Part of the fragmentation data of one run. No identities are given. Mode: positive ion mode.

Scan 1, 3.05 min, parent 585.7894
<peaks>
86.097;81
116.073;74
120.080;74
182.114;56
229.156;79
313.156;100
314.156;42
337.221;42
341.149;49
343.164;43
361.176;72
373.705;52
543.769;73
571.319;43
</peaks>

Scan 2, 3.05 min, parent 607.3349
<peaks>
86.095;6
136.075;12
155.082;6
183.148;12
185.165;13
213.089;11
213.160;15
217.134;8
230.114;100
231.116;13
245.131;7
337.224;19
365.218;21
594.322;8
</peaks>

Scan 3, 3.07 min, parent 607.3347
<peaks>
136.076;11
183.149;7
185.164;10
213.087;17
213.160;16
217.133;7
230.114;100
231.116;12
245.129;7
252.133;6
337.224;27
365.216;18
399.203;6
594.324;9
</peaks>

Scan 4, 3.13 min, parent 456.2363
<peaks>
86.095;5
132.100;5
136.075;100
137.079;14
214.049;8
229.151;7
234.147;5
235.141;23
236.151;6
311.918;5
319.155;4
405.210;8
446.655;4
449.216;4
</peaks>

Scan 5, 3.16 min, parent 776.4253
<peaks>
230.115;17
245.113;100
246.114;12
296.197;10
331.161;6
373.170;6
395.270;8
455.264;8
583.324;23
584.336;8
626.345;7
707.413;9
725.416;25
726.420;15
</peaks>

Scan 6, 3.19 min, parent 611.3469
<peaks>
86.097;9
120.082;13
136.074;9
188.103;9
197.130;12
201.122;17
212.104;9
229.148;12
245.113;100
246.117;9
296.199;30
455.261;9
456.265;11
583.325;21
</peaks>

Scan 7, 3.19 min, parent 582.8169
<peaks>
83.061;19
120.078;21
155.081;19
156.085;19
169.133;24
217.132;26
229.155;100
291.171;30
321.182;23
354.675;20
384.232;20
399.200;45
502.253;35
562.269;31
</peaks>

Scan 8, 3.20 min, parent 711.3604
<peaks>
86.095;32
129.105;19
136.075;20
169.100;15
226.118;15
296.159;17
331.160;27
428.217;100
429.219;23
526.262;14
599.314;16
673.342;24
698.389;14
708.471;21
</peaks>

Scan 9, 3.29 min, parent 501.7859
<peaks>
86.095;38
115.086;19
136.075;67
155.081;85
185.167;66
213.161;42
217.131;56
229.153;94
230.160;37
245.127;65
246.129;36
286.183;25
383.229;100
399.200;24
</peaks>

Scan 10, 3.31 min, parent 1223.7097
<peaks>
383.231;20
583.322;49
584.325;20
585.332;20
682.398;29
752.474;27
753.473;39
880.533;51
881.535;45
926.498;88
927.499;60
928.491;17
1022.614;17
1223.704;100
</peaks>

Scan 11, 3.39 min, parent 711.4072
<peaks>
120.082;8
199.109;16
227.100;37
298.175;10
344.182;100
345.186;22
397.249;27
428.209;18
496.314;24
526.293;9
583.321;29
584.334;8
681.054;8
698.380;8
</peaks>

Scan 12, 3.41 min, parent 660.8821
<peaks>
86.096;17
169.132;9
197.130;18
199.107;16
227.102;56
229.119;12
296.198;35
326.173;8
342.183;8
344.181;100
345.182;19
395.266;11
455.265;13
583.321;36
</peaks>

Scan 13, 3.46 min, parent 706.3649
<peaks>
230.113;100
231.120;22
312.157;11
337.218;18
365.222;23
383.232;19
411.223;39
412.222;15
556.484;10
574.284;10
594.319;17
644.000;20
644.035;12
659.320;13
</peaks>

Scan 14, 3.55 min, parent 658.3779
<peaks>
84.049;11
120.084;11
159.095;12
227.105;11
233.166;14
245.114;100
342.175;16
354.218;12
367.708;14
396.220;12
455.276;28
468.476;11
583.314;20
655.330;15
</peaks>

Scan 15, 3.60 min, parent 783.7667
<peaks>
227.103;44
306.140;19
308.205;23
342.179;22
344.180;100
345.188;22
409.249;19
434.196;17
439.197;14
455.269;16
469.221;15
570.298;15
583.323;42
584.331;24
</peaks>

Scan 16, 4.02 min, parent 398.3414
<peaks>
98.094;5
98.986;7
115.958;8
116.069;6
129.105;7
131.000;7
167.031;7
186.920;6
259.917;8
299.151;6
322.131;6
325.022;6
350.051;7
398.340;100
</peaks>

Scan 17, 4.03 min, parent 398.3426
<peaks>
115.958;11
121.000;4
126.125;4
133.970;5
137.983;4
292.889;4
297.998;4
303.126;4
317.393;4
384.159;4
391.982;6
393.978;5
396.134;5
398.342;100
</peaks>

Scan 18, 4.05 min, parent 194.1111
<peaks>
84.961;17
88.931;7
96.087;8
97.991;9
99.986;6
107.048;48
120.957;6
123.089;10
135.043;100
149.044;7
153.977;8
154.954;8
170.028;7
176.967;7
</peaks>

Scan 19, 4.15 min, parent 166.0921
<peaks>
84.959;100
97.039;10
100.994;9
102.954;7
102.972;24
103.053;28
116.002;9
117.043;9
120.081;56
124.085;16
125.009;9
138.980;8
141.995;7
158.012;7
</peaks>

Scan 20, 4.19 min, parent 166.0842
<peaks>
79.053;8
83.061;7
84.959;100
88.950;6
93.073;7
94.977;5
102.969;5
103.052;30
104.054;6
120.082;45
121.101;5
123.015;8
123.081;5
134.960;7
</peaks>

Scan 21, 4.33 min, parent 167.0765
<peaks>
79.019;8
79.055;7
82.940;6
84.959;100
100.023;8
103.052;30
111.038;7
111.967;6
115.056;4
120.080;22
121.026;8
121.064;6
124.088;7
151.125;6
</peaks>

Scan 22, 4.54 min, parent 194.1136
<peaks>
98.057;13
98.986;7
105.067;7
106.075;8
107.048;95
108.058;8
112.993;7
133.066;8
135.043;100
137.054;9
137.114;9
139.056;8
149.012;7
192.105;7
</peaks>

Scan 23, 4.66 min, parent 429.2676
<peaks>
149.989;82
194.957;78
227.956;90
250.940;78
251.955;69
253.121;86
271.068;80
277.032;100
283.087;92
309.896;82
336.879;82
370.882;78
379.047;94
393.242;88
</peaks>

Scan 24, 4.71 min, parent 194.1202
<peaks>
81.957;7
84.959;7
98.985;7
102.946;11
104.971;13
107.048;54
108.053;16
115.999;9
122.966;9
124.113;7
133.062;9
135.045;100
136.097;8
153.081;7
</peaks>

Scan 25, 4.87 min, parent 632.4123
<peaks>
245.154;3
337.252;3
355.264;100
356.267;22
357.274;4
373.274;19
374.277;5
431.276;12
432.280;3
447.242;13
448.244;5
465.253;25
466.257;7
483.265;6
</peaks>

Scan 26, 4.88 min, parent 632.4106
<peaks>
337.249;3
355.264;100
356.267;25
357.269;4
373.273;20
374.276;5
429.234;3
431.276;12
432.278;3
447.242;17
448.247;4
465.253;27
466.256;9
483.263;7
</peaks>

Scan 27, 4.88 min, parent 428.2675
<peaks>
147.118;2
159.118;2
199.147;3
213.166;4
227.144;2
245.154;4
319.242;3
337.252;3
355.263;100
356.267;28
357.270;4
373.275;6
411.224;4
</peaks>

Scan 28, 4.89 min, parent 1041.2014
<peaks>
355.263;32
373.275;61
374.279;20
623.405;20
632.413;100
632.913;77
633.417;42
633.915;11
817.583;30
818.587;16
837.054;12
855.530;68
856.534;36
857.535;14
</peaks>

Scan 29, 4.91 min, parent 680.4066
<peaks>
123.122;9
269.173;8
337.253;8
355.263;100
356.269;34
373.273;44
374.272;11
419.266;13
431.278;11
448.250;9
465.258;22
632.405;14
632.905;12
651.905;8
</peaks>

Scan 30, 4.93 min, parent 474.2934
<peaks>
245.152;7
355.262;100
356.268;16
373.278;9
419.243;7
431.277;87
431.347;6
432.280;28
433.278;8
437.255;6
447.246;31
448.246;6
449.238;8
465.253;73
</peaks>

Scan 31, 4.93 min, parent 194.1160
<peaks>
95.086;9
105.073;9
107.048;69
108.053;18
109.960;14
117.011;12
119.086;9
121.048;7
135.043;100
135.092;8
137.070;11
146.072;10
154.067;7
164.028;10
</peaks>

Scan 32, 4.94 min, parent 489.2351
<peaks>
80.946;15
82.944;15
319.244;9
394.226;12
411.227;15
412.222;12
429.235;29
431.275;34
433.253;14
447.238;42
453.261;43
465.254;100
466.254;10
483.267;16
</peaks>

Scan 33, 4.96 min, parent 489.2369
<peaks>
80.948;19
105.070;12
226.049;15
355.257;15
411.224;22
429.234;43
431.280;25
432.272;23
447.240;72
453.262;42
454.279;15
465.253;100
466.253;22
483.274;13
</peaks>

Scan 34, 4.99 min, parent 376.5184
<peaks>
120.087;10
132.086;9
146.104;14
159.118;11
160.119;8
200.151;10
202.166;9
214.170;8
228.184;10
240.182;15
246.159;15
255.207;9
356.267;100
357.266;8
</peaks>

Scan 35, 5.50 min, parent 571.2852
<peaks>
99.986;9
205.083;6
238.860;7
239.074;9
260.937;6
298.891;7
323.060;9
348.876;6
368.675;6
437.192;100
438.198;37
439.203;10
484.787;8
522.161;6
</peaks>

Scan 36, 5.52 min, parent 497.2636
<peaks>
82.943;9
83.060;91
124.993;9
143.003;19
207.018;10
235.085;12
269.070;10
270.968;11
293.073;12
363.849;11
392.183;16
437.189;100
438.198;23
453.162;37
</peaks>

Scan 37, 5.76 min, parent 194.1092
<peaks>
99.003;9
107.048;82
108.052;7
125.975;5
134.060;8
135.044;100
152.105;9
165.098;8
176.115;10
</peaks>

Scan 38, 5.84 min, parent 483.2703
<peaks>
149.097;7
194.915;11
334.885;6
361.014;9
392.453;5
396.390;7
413.242;7
415.297;6
419.251;6
430.808;8
437.203;5
437.265;100
438.265;53
439.276;9
</peaks>

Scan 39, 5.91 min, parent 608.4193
<peaks>
175.146;4
215.180;4
275.201;4
321.258;4
357.278;100
358.282;29
359.286;7
412.272;4
431.250;13
432.252;5
449.259;24
450.260;7
467.268;12
468.274;4
</peaks>

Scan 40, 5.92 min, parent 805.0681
<peaks>
357.280;4
415.282;100
416.286;22
417.289;3
433.293;17
434.297;3
608.420;2
</peaks>

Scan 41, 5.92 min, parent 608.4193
<peaks>
247.167;4
261.184;3
339.270;4
357.279;100
358.284;25
359.286;4
394.764;3
403.269;4
431.248;14
432.248;4
449.259;27
450.264;6
467.269;14
468.266;4
</peaks>

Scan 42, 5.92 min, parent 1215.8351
<peaks>
431.257;6
437.267;4
823.540;100
824.543;48
825.546;14
826.548;3
827.531;3
829.557;8
830.560;2
</peaks>

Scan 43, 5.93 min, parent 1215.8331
<peaks>
431.257;8
432.260;2
437.266;7
823.540;100
824.545;50
825.545;15
826.551;4
827.537;2
829.559;12
830.559;2
</peaks>

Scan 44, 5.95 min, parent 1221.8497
<peaks>
437.265;57
438.267;16
439.271;4
455.276;3
758.513;3
823.543;6
824.542;23
825.547;24
826.547;8
827.539;5
828.533;3
829.556;100
830.559;50
831.559;14
</peaks>

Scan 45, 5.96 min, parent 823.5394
<peaks>
431.251;36
432.251;24
433.289;16
437.201;16
437.267;81
449.257;100
450.264;22
467.266;10
468.262;11
609.394;8
618.884;18
627.391;14
627.901;20
823.535;87
</peaks>

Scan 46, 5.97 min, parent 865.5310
<peaks>
80.945;18
415.293;7
437.265;35
438.269;12
449.254;5
473.241;100
474.244;36
475.238;60
476.251;7
711.708;5
782.359;6
823.547;8
827.564;7
843.509;5
</peaks>

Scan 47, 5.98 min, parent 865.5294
<peaks>
82.946;11
437.267;30
439.267;8
449.250;7
453.089;7
473.240;100
474.242;24
474.297;6
475.239;43
476.250;8
496.926;7
583.105;7
661.140;8
824.542;8
</peaks>

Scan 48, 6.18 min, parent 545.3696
<peaks>
80.948;8
90.976;10
117.090;8
128.953;8
157.084;7
212.931;9
220.929;10
278.845;11
291.913;8
328.920;9
340.258;7
392.962;9
512.826;10
545.368;100
</peaks>

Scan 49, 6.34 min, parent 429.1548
<peaks>
90.977;17
91.976;8
105.071;8
120.050;9
142.940;7
144.002;7
161.049;12
200.236;7
208.920;6
226.958;7
311.293;100
312.297;8
329.153;7
427.322;7
</peaks>

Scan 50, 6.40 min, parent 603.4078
<peaks>
128.951;33
158.966;13
169.046;8
200.951;15
264.926;11
315.107;9
320.862;8
329.099;9
367.744;8
390.897;7
437.255;7
448.899;8
585.086;7
603.409;100
</peaks>

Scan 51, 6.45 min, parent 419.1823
<peaks>
90.975;8
91.980;7
93.068;7
106.065;7
120.086;8
164.997;9
167.081;7
196.119;9
203.044;8
240.224;8
285.110;7
293.211;7
321.152;10
419.182;100
</peaks>

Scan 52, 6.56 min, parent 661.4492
<peaks>
156.961;3
158.959;4
201.097;4
252.878;4
347.795;3
378.907;3
390.926;4
410.800;3
519.333;4
541.425;3
551.074;5
616.438;3
619.412;4
661.449;100
</peaks>

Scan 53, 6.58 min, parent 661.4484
<peaks>
136.064;4
175.034;5
176.099;6
231.025;5
270.957;4
321.861;4
346.783;4
349.193;4
414.763;4
438.200;4
473.312;4
482.253;4
594.322;5
661.453;100
</peaks>

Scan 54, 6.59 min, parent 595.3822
<peaks>
99.078;6
106.966;5
127.070;5
184.890;11
196.103;5
312.322;6
331.178;5
346.806;7
388.850;6
510.296;5
563.373;6
592.338;6
592.891;5
595.382;100
</peaks>

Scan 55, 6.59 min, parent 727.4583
<peaks>
80.950;7
209.082;9
320.861;13
336.929;8
363.179;10
365.153;7
367.943;9
440.298;7
455.221;7
469.311;8
625.266;6
652.483;6
686.724;7
727.458;100
</peaks>

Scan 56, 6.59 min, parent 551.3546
<peaks>
82.946;4
90.977;5
200.102;6
200.948;4
287.321;5
346.710;4
349.169;7
437.268;13
466.247;4
503.113;5
535.286;4
547.506;4
549.342;5
551.351;100
</peaks>

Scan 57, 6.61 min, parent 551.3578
<peaks>
90.977;6
99.041;6
121.058;8
158.960;7
174.951;6
184.890;10
186.090;6
199.098;7
234.074;6
293.096;6
298.354;11
363.189;6
548.496;7
551.356;100
</peaks>

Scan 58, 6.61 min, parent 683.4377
<peaks>
80.947;12
90.976;7
216.921;9
317.097;14
371.183;7
377.251;7
416.021;7
462.894;6
481.213;7
507.382;8
574.256;8
581.068;7
647.453;6
683.434;100
</peaks>

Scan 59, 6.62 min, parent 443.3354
<peaks>
95.083;4
104.993;4
113.084;6
137.052;6
174.939;5
214.035;4
229.068;6
247.105;5
267.120;5
441.213;5
441.264;10
441.319;13
441.442;5
443.332;100
</peaks>

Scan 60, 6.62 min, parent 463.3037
<peaks>
90.976;17
123.080;10
171.068;13
184.890;9
203.057;8
210.102;8
224.888;10
234.921;9
291.122;14
296.082;8
332.073;9
393.198;8
461.243;8
463.308;100
</peaks>

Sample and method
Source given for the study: multiple bacteria species
Acquired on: maXis
This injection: method: polar C18 reverse phase, positive ESI, maXis Q-ToF; time: 72 h anaerobic incubation; strain: Propionibacterium sp. 5_U_42FAA; material: bacterial culture; medium: reinforced clostridial medium with bile salts; extract: methanol
Study: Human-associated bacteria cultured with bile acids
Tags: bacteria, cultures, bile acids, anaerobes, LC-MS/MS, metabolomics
